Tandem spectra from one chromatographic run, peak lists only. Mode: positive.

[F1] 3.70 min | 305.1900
+ below 10%: 95.086	126.092	145.100	166.086	181.105	209.132	245.164	287.203
++ 10-30%: 138.091
+++ above 30% of base peak: 180.102

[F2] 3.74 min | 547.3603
+ below 10%: 62.884	79.002	92.108	244.005	302.195	310.188	314.989
++ 10-30%: 259.200
+++ above 30% of base peak: 547.364

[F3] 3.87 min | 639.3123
+ below 10%: 337.151	390.149	515.232
++ 10-30%: 346.159	470.239
+++ above 30% of base peak: 212.066	224.066	345.156	389.145	514.230

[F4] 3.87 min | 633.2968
+ below 10%: 85.020	96.089	464.053
++ 10-30%: 633.299
+++ above 30% of base peak: 383.128	401.140	508.214

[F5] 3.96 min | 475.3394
++ 10-30%: 84.960	99.889	145.102	206.995	280.331	342.806	407.213	436.493	453.180
+++ above 30% of base peak: 435.210

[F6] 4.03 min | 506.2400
+ below 10%: 383.191
++ 10-30%: 84.960	171.092	180.102	401.199	419.211	437.221	465.216	484.229
+++ above 30% of base peak: 483.227

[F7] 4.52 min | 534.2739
+ below 10%: 91.914	493.246
++ 10-30%: 362.234	411.224	448.247	466.258
+++ above 30% of base peak: 429.232	447.243	465.252	511.257

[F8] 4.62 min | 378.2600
+ below 10%: 195.118	270.194	297.186	316.201	338.180
+++ above 30% of base peak: 251.180	269.190	315.196	337.178	355.189

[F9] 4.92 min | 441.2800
+ below 10%: 72.081	83.086	91.055	95.086	109.102	119.085	133.101	149.096	253.197
+++ above 30% of base peak: 441.283

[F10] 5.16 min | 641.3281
+ below 10%: 225.069	338.153	641.326
++ 10-30%: 315.168	349.151
+++ above 30% of base peak: 212.066	224.066	337.150

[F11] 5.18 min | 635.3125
+ below 10%: 242.070	343.141	350.147	385.144	456.217
++ 10-30%: 224.059	331.137	367.155	510.229
+++ above 30% of base peak: 349.144

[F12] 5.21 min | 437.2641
+ below 10%: 109.102	149.096	232.220	232.992
+++ above 30% of base peak: 437.264

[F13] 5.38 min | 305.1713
+ below 10%: 61.989	95.085	105.092	276.106
++ 10-30%: 180.102
+++ above 30% of base peak: 305.172

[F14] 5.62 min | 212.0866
+ below 10%: 107.086	129.980	169.032	198.066
++ 10-30%: 88.953	135.080	149.060
+++ above 30% of base peak: 163.075	197.063	212.087

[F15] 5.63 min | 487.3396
+++ above 30% of base peak: 181.923	355.956	450.524	465.800

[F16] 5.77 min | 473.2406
+ below 10%: 82.945	149.097	413.236	431.250	432.253	450.262	473.242
++ 10-30%: 437.264	449.258
+++ above 30% of base peak: 80.948

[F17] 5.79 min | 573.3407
+ below 10%: 203.088	281.163	316.171	437.259	573.343
++ 10-30%: 146.058	148.074	327.168
+++ above 30% of base peak: 202.084	315.168

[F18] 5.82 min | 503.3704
+ below 10%: 91.912	112.053	143.034	161.998	274.318	321.970	377.135	471.842
++ 10-30%: 435.249
+++ above 30% of base peak: 503.371

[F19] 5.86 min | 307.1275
+ below 10%: 59.941	108.921	160.044
+++ above 30% of base peak: 159.039	307.128

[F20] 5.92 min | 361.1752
+ below 10%: 58.016	119.859	261.127
++ 10-30%: 321.183	343.166
+++ above 30% of base peak: 361.175

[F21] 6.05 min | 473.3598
+ below 10%: 59.045	59.945	119.085	200.953	275.062
++ 10-30%: 64.978
+++ above 30% of base peak: 473.362

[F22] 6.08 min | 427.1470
+ below 10%: 81.070	91.912	94.870	95.086	109.101	275.807	296.294
++ 10-30%: 360.164
+++ above 30% of base peak: 149.096	359.160

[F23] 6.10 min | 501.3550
+ below 10%: 64.094	136.866	158.051	226.173	344.159	412.125
+++ above 30% of base peak: 501.360

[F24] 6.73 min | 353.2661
+ below 10%: 55.055	56.990	66.026	102.923	207.847	226.060
++ 10-30%: 321.257
+++ above 30% of base peak: 353.266

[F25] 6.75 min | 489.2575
+ below 10%: 66.927	223.100	316.758	422.274
++ 10-30%: 80.948	82.945	489.259
+++ above 30% of base peak: 90.977	421.269

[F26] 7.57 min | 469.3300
+ below 10%: 71.945	123.042	145.858	317.980	321.275	370.279	452.253
+++ above 30% of base peak: 369.277	469.329

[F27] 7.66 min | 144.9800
+ below 10%: 122.970	144.982
++ 10-30%: 62.930	103.956
+++ above 30% of base peak: 121.966

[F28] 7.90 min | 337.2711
+ below 10%: 67.936	73.888	79.923	80.047	90.977	125.946	163.023	200.952
+++ above 30% of base peak: 64.978	337.272

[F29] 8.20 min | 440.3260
+ below 10%: 90.977	91.122	140.125	305.281
++ 10-30%: 158.034
+++ above 30% of base peak: 440.326

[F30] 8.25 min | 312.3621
+ below 10%: 73.029	84.063	132.857	157.136	265.295
++ 10-30%: 184.889
+++ above 30% of base peak: 312.362

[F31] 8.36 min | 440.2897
+ below 10%: 58.043	93.913	158.964	172.050
++ 10-30%: 90.977
+++ above 30% of base peak: 291.230	440.290

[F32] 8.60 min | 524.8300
+ below 10%: 114.970
+++ above 30% of base peak: 184.889	252.876	320.864

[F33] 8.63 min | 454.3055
+ below 10%: 55.964	137.872	172.049	184.085	204.033
++ 10-30%: 291.230
+++ above 30% of base peak: 454.302

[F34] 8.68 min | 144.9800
+ below 10%: 122.970	144.982
++ 10-30%: 62.930	103.956
+++ above 30% of base peak: 121.966

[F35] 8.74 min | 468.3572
+ below 10%: 55.070	102.872	184.889	251.016	305.282
++ 10-30%: 186.066
+++ above 30% of base peak: 468.358

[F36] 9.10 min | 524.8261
+ below 10%: 52.078	116.851	301.063
+++ above 30% of base peak: 184.889	252.876	320.864

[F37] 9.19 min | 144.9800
+ below 10%: 122.970	144.982
++ 10-30%: 62.930	103.956
+++ above 30% of base peak: 121.966

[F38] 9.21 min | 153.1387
+ below 10%: 101.012	117.960	135.970
++ 10-30%: 88.004	97.010	98.007	100.014	112.018
+++ above 30% of base peak: 89.002	153.139

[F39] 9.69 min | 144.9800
+ below 10%: 122.970	144.982
++ 10-30%: 62.930	103.956
+++ above 30% of base peak: 121.966

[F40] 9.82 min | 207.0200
+ below 10%: 116.053	116.972	156.991	165.992
++ 10-30%: 133.975	184.002
+++ above 30% of base peak: 115.964

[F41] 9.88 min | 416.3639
+ below 10%: 58.002	63.908	91.913	171.887	177.093	340.389
++ 10-30%: 150.068	191.108
+++ above 30% of base peak: 151.076	416.365

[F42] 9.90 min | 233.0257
++ 10-30%: 105.004
+++ above 30% of base peak: 87.977	104.009	147.014

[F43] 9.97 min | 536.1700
++ 10-30%: 73.047	91.058	149.045	195.971	239.094	281.051	300.062	344.977
+++ above 30% of base peak: 167.056	299.062

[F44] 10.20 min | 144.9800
+ below 10%: 122.970	131.962	144.982
++ 10-30%: 62.930	103.956
+++ above 30% of base peak: 121.966

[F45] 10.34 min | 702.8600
+ below 10%: 67.091	67.095	74.010	108.918	188.080	362.925	516.948
+++ above 30% of base peak: 90.977	158.964	226.952

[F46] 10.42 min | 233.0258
+ below 10%: 105.003	174.128	198.002
++ 10-30%: 147.015
+++ above 30% of base peak: 87.977	104.008

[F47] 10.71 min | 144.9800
+ below 10%: 80.940	122.970	144.982
++ 10-30%: 62.930	103.956
+++ above 30% of base peak: 121.966

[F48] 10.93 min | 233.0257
+ below 10%: 105.003	225.973	227.933
+++ above 30% of base peak: 87.977	104.008	147.015

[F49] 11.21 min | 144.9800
+ below 10%: 122.970	131.962	144.982
++ 10-30%: 62.930	103.956
+++ above 30% of base peak: 121.966

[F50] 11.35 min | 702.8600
+ below 10%: 58.023	412.876	545.198
+++ above 30% of base peak: 90.977	158.964	226.952

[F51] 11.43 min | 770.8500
+ below 10%: 54.965	66.906	257.918	387.314
+++ above 30% of base peak: 90.977	158.965	226.952

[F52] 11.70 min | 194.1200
+ below 10%: 77.986
++ 10-30%: 58.066
+++ above 30% of base peak: 135.044	194.118

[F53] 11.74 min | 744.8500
+ below 10%: 90.977	102.926	226.954	255.838	287.823	564.438
++ 10-30%: 336.927
+++ above 30% of base peak: 64.978	200.952

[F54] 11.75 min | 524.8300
+ below 10%: 316.142
++ 10-30%: 64.978	90.977
+++ above 30% of base peak: 184.889	252.878	320.865

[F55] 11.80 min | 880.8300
+ below 10%: 91.910	158.964	401.763	472.906
++ 10-30%: 90.977	226.952	336.928	404.915
+++ above 30% of base peak: 64.978	200.952

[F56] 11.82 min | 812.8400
+ below 10%: 65.945	70.887	90.977	91.912	226.953	243.926	351.173
++ 10-30%: 336.927
+++ above 30% of base peak: 64.978	200.953

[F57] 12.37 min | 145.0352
+ below 10%: 97.008	102.971	103.956	104.009	126.956	145.036
++ 10-30%: 62.930
+++ above 30% of base peak: 84.960	121.966	122.019

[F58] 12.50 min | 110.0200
+ below 10%: 67.055	69.934	72.938	77.999	81.034	88.004	90.947	96.010	105.003
+++ above 30% of base peak: 87.004

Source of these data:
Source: Rattus norvegicus
MS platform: Q Exactive
Preparation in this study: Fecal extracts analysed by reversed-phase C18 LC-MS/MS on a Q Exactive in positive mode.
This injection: material: feces; treatment: prebiotic diet; setting: normal light-dark cycle
Title: ONR Primary - Rat - fecal
Keywords: ONR, Stool, metabolomics, sleep, GNPS
Repository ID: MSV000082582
